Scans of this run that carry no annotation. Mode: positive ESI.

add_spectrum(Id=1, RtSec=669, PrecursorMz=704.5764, peak_list=[(108.084,16.4),(117.085,14.8),(124.997,16.7),(134.021,18.0),(156.122,18.2),(159.101,19.3),(177.059,17.2),(184.072,100.0),(185.074,28.9),(200.775,15.1),(269.259,17.7),(365.314,15.6),(376.362,15.6),(389.164,15.4),(605.558,15.6),(617.336,16.9),(633.521,15.1),(686.628,15.6),(701.477,14.8),(701.605,34.6),(702.534,19.5),(702.606,22.4)])

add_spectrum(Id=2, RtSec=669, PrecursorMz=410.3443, peak_list=[(62.039,5.9),(127.127,6.6),(171.069,5.3),(174.124,6.8),(185.062,9.0),(198.088,4.6),(213.090,7.0),(226.169,9.7),(230.045,7.3),(245.188,6.2),(249.125,6.5),(267.107,6.3),(267.195,11.0),(269.226,6.0),(324.271,7.6),(345.232,5.4),(350.246,8.7),(356.165,7.9),(368.256,5.3),(370.274,15.9),(408.381,8.4),(410.346,100.0)])

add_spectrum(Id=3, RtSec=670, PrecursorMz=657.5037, peak_list=[(97.075,9.0),(99.116,7.3),(123.040,7.6),(143.877,8.7),(153.083,7.8),(221.139,8.4),(254.142,8.3),(261.234,7.4),(264.268,11.8),(279.153,7.6),(300.949,9.0),(341.307,12.1),(422.161,7.7),(457.346,9.8),(571.560,7.2),(589.454,8.2),(622.546,7.4),(641.562,8.7),(655.487,100.0),(655.566,11.0),(655.977,9.0),(657.503,92.2)])

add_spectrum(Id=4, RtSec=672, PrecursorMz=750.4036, peak_list=[(118.081,12.1),(140.106,8.7),(145.101,9.2),(175.143,9.0),(184.074,12.0),(199.098,7.9),(234.161,8.5),(301.253,10.3),(368.222,7.9),(438.220,8.7),(574.548,7.9),(605.548,13.4),(626.003,10.0),(631.479,14.0),(633.488,10.7),(700.526,8.2),(705.613,9.2),(709.378,100.0),(710.376,34.1),(711.376,35.0),(712.377,15.9),(747.492,11.1)])

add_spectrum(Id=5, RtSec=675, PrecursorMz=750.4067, peak_list=[(80.943,8.6),(101.070,6.7),(117.090,8.1),(135.012,7.6),(139.082,7.0),(184.069,10.5),(193.156,7.6),(244.168,13.5),(301.126,6.7),(339.287,9.1),(365.231,9.2),(606.560,6.5),(631.514,11.9),(632.492,7.9),(683.541,8.2),(709.381,100.0),(710.385,47.2),(711.379,42.8),(712.385,40.0),(713.372,8.7),(747.544,7.5),(748.607,20.1)])

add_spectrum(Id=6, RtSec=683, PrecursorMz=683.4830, peak_list=[(90.973,24.3),(177.120,17.5),(189.162,19.1),(225.036,16.7),(240.098,18.2),(281.039,18.6),(304.020,18.0),(341.015,16.4),(342.005,20.6),(355.069,42.8),(359.032,58.1),(376.057,16.4),(429.089,28.3),(430.089,35.7),(495.262,16.2),(607.403,29.2),(615.493,100.0),(616.495,38.2),(616.538,27.9),(617.504,26.8),(629.474,25.7),(681.507,45.8)])

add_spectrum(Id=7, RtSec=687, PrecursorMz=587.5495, peak_list=[(80.947,22.0),(128.023,12.5),(135.112,13.1),(153.124,12.0),(155.063,11.6),(184.887,11.3),(191.145,15.0),(201.097,10.9),(218.925,13.4),(262.247,10.9),(276.246,11.3),(277.208,22.0),(315.108,11.8),(397.370,12.5),(414.989,12.5),(441.265,11.8),(474.317,11.3),(531.463,12.2),(536.378,18.6),(580.341,13.1),(585.448,13.4),(587.553,100.0)])

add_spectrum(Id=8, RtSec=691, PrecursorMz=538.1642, peak_list=[(147.062,16.8),(149.043,30.0),(167.050,22.0),(168.053,12.8),(221.080,8.7),(223.064,19.0),(240.094,12.3),(262.254,100.0),(263.257,13.7),(280.260,11.8),(281.053,36.3),(282.279,31.2),(283.278,16.1),(299.061,99.7),(300.062,26.7),(301.058,13.0),(326.969,18.1),(327.970,10.5),(344.975,30.9),(345.977,12.2),(415.038,17.9),(416.039,15.4)])

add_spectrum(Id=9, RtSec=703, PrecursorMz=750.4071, peak_list=[(109.101,10.4),(111.975,11.7),(126.095,10.9),(144.080,11.8),(165.111,11.7),(184.076,10.4),(203.125,11.8),(270.241,11.5),(284.915,10.6),(314.958,11.1),(353.226,12.4),(602.528,12.9),(629.455,15.3),(633.515,17.3),(634.520,10.7),(686.653,12.8),(709.380,100.0),(710.385,11.3),(711.379,52.8),(712.385,11.8),(747.487,18.9),(748.488,16.8)])

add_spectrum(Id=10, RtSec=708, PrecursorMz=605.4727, peak_list=[(149.132,36.4),(163.111,43.5),(220.176,34.2),(227.193,39.1),(251.242,45.7),(263.161,30.4),(269.262,47.3),(282.316,45.1),(283.311,43.5),(293.203,34.8),(315.051,30.4),(333.072,31.5),(337.274,36.4),(377.195,29.9),(474.321,72.8),(475.309,41.3),(501.311,31.0),(523.398,34.2),(530.371,73.4),(602.495,33.7),(603.437,31.5),(605.473,100.0)])

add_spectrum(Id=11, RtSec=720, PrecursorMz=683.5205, peak_list=[(93.070,15.3),(127.107,18.4),(136.116,13.7),(165.123,15.1),(187.163,13.9),(243.212,13.9),(339.289,14.4),(343.224,16.7),(346.282,13.2),(347.237,14.6),(360.244,13.9),(363.295,17.9),(400.262,14.9),(414.340,13.2),(429.093,14.4),(512.252,13.9),(543.448,17.0),(603.002,13.7),(664.476,28.3),(680.549,21.0),(681.507,82.8),(683.523,100.0)])

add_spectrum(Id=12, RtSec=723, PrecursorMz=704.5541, peak_list=[(109.070,16.9),(130.084,13.4),(157.121,15.3),(163.108,14.6),(184.071,100.0),(186.073,13.9),(193.136,15.3),(200.127,14.4),(201.172,13.4),(247.186,16.0),(255.192,13.6),(294.296,14.6),(314.271,14.1),(348.189,13.6),(604.535,15.8),(645.368,82.6),(646.364,34.1),(647.367,18.8),(700.542,13.6),(701.530,18.6),(702.594,53.2),(704.547,40.9)])

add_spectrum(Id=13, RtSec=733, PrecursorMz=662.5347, peak_list=[(80.944,12.1),(87.038,12.3),(149.129,17.6),(255.233,15.1),(261.164,11.8),(264.262,23.4),(276.231,13.2),(282.283,14.6),(293.205,13.5),(307.930,13.0),(315.222,12.5),(321.227,14.6),(336.222,14.6),(438.776,12.1),(443.298,13.2),(524.288,16.7),(658.500,13.0),(659.518,100.0),(659.624,14.8),(660.527,59.4),(660.636,26.4),(662.537,25.5)])

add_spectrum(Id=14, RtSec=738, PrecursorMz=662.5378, peak_list=[(99.077,12.4),(117.091,13.7),(133.094,12.8),(177.106,12.4),(200.954,15.1),(263.967,13.5),(277.210,19.4),(314.207,12.6),(318.214,17.6),(320.243,13.1),(351.270,16.2),(379.370,14.9),(457.209,13.3),(507.067,15.5),(528.932,12.8),(557.540,12.4),(643.914,13.5),(658.507,25.0),(659.511,100.0),(660.515,34.7),(660.651,20.0),(662.534,32.4)])

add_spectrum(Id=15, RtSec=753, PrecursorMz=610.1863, peak_list=[(135.130,16.1),(149.043,15.4),(168.045,16.1),(221.082,41.0),(239.094,32.5),(240.104,15.4),(281.054,46.9),(282.278,25.6),(282.314,43.1),(283.320,26.3),(285.015,21.8),(298.030,15.4),(299.060,55.5),(301.057,19.0),(303.021,22.5),(355.071,100.0),(356.077,16.1),(357.072,17.8),(415.049,19.7),(418.988,19.9),(489.052,18.2),(545.573,15.6)])

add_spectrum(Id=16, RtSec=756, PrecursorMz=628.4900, peak_list=[(97.061,9.4),(101.074,11.3),(133.084,10.5),(219.217,7.5),(222.146,6.1),(226.942,7.1),(285.031,6.2),(302.080,7.4),(311.252,8.5),(313.275,18.1),(314.290,6.6),(336.243,10.7),(337.268,7.5),(339.286,7.4),(339.675,7.8),(355.079,6.6),(355.286,6.2),(560.503,100.0),(561.452,8.4),(561.506,40.9),(575.495,10.7),(626.575,10.0)])

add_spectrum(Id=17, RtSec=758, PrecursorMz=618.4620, peak_list=[(80.946,13.1),(152.038,12.8),(162.044,12.2),(173.082,14.0),(180.136,11.3),(239.153,11.0),(244.945,11.0),(270.994,11.9),(292.262,11.0),(323.284,12.4),(358.067,13.5),(369.353,12.8),(515.444,11.9),(532.480,12.6),(560.501,100.0),(561.503,25.4),(562.509,19.6),(563.884,11.5),(615.575,21.9),(615.609,11.9),(616.384,11.5),(616.575,12.6)])

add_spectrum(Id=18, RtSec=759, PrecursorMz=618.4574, peak_list=[(182.042,5.6),(196.095,6.2),(261.320,8.6),(277.220,8.3),(279.160,5.6),(284.054,6.0),(288.001,8.0),(297.000,5.6),(356.075,6.0),(360.281,6.0),(415.113,6.5),(415.234,6.8),(422.051,7.4),(460.443,6.8),(510.418,5.7),(555.582,6.5),(560.502,100.0),(560.616,6.0),(561.498,18.9),(604.574,6.2),(615.493,6.4),(615.572,10.6)])

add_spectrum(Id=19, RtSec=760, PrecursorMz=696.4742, peak_list=[(68.933,7.2),(80.948,5.6),(83.082,8.0),(87.041,12.2),(162.102,5.4),(203.122,5.4),(231.205,6.5),(264.262,8.6),(292.301,5.6),(310.273,5.5),(525.000,6.1),(560.503,100.0),(560.570,13.8),(561.504,32.5),(561.628,5.7),(573.363,5.4),(639.501,7.9),(639.565,5.5),(651.586,7.3),(693.636,5.7),(694.629,28.3),(694.674,5.7)])

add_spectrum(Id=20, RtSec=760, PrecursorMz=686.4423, peak_list=[(87.040,7.4),(97.098,7.9),(203.119,8.3),(245.150,7.3),(265.252,7.9),(290.222,10.1),(301.184,7.9),(325.079,7.7),(336.364,15.0),(337.357,8.0),(379.329,8.8),(405.409,7.6),(425.193,8.6),(449.450,10.0),(560.501,100.0),(561.505,34.4),(561.554,10.0),(562.516,8.9),(573.487,7.4),(683.513,16.5),(683.588,7.6),(684.537,16.7)])

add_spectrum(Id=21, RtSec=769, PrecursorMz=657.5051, peak_list=[(95.082,39.1),(117.088,21.3),(133.083,22.5),(147.023,26.0),(167.131,23.3),(169.155,21.3),(178.124,24.0),(256.913,22.5),(341.304,100.0),(343.305,22.1),(372.327,25.6),(377.264,34.5),(586.513,42.2),(587.510,28.3),(590.524,22.1),(603.392,22.5),(603.533,21.7),(619.534,24.8),(620.547,21.3),(621.546,23.6),(654.615,23.3),(657.506,32.6)])

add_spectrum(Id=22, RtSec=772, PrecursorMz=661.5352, peak_list=[(87.055,7.4),(109.062,8.7),(146.085,7.0),(190.172,9.5),(235.132,7.7),(254.028,7.4),(265.268,7.9),(280.261,7.4),(291.198,7.7),(303.265,8.1),(311.304,8.1),(319.220,7.9),(320.210,7.8),(341.298,13.1),(376.265,8.1),(458.010,7.3),(464.388,9.5),(502.972,7.3),(551.328,7.5),(659.519,100.0),(659.631,13.0),(661.541,50.9)])

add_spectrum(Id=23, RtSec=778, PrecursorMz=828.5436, peak_list=[(124.087,33.2),(125.095,13.7),(148.080,12.0),(162.101,12.8),(164.115,11.3),(165.110,99.4),(166.054,13.9),(166.096,100.0),(166.144,12.0),(167.094,21.6),(167.120,12.4),(168.112,21.6),(191.025,11.6),(195.116,11.1),(287.208,16.6),(466.952,11.1),(610.065,10.5),(620.944,10.5),(630.626,10.3),(701.404,11.8),(761.538,13.9),(766.654,10.7)])

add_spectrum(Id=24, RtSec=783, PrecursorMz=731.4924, peak_list=[(87.042,3.1),(145.079,3.1),(163.053,3.1),(184.076,3.6),(196.051,2.9),(378.923,2.9),(414.708,3.1),(530.133,3.1),(551.344,5.4),(593.507,4.9),(607.398,3.5),(613.493,3.0),(663.452,3.8),(663.486,8.1),(672.533,2.9),(685.435,11.1),(686.439,100.0),(687.443,72.2),(687.613,3.3),(688.450,36.2),(689.453,3.3),(727.506,4.5)])

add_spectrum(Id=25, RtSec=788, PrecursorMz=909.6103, peak_list=[(124.085,53.6),(171.019,9.9),(175.950,10.4),(208.932,11.2),(243.283,9.7),(245.166,9.4),(247.166,100.0),(247.201,8.6),(247.212,8.5),(248.172,31.1),(248.219,10.7),(249.152,8.9),(254.869,8.5),(258.132,10.4),(313.218,8.3),(409.052,9.3),(488.974,9.9),(584.797,8.1),(711.498,8.1),(743.376,8.8),(791.547,17.4),(871.578,8.1)])

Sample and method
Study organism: Homo sapiens
Instrument: maXis
Study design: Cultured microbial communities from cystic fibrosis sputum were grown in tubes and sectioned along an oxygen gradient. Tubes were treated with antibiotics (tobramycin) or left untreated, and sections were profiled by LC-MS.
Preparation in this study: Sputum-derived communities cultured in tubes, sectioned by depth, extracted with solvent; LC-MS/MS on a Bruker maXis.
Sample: material: sputum culture section
Project: 3D WinCF Tubes
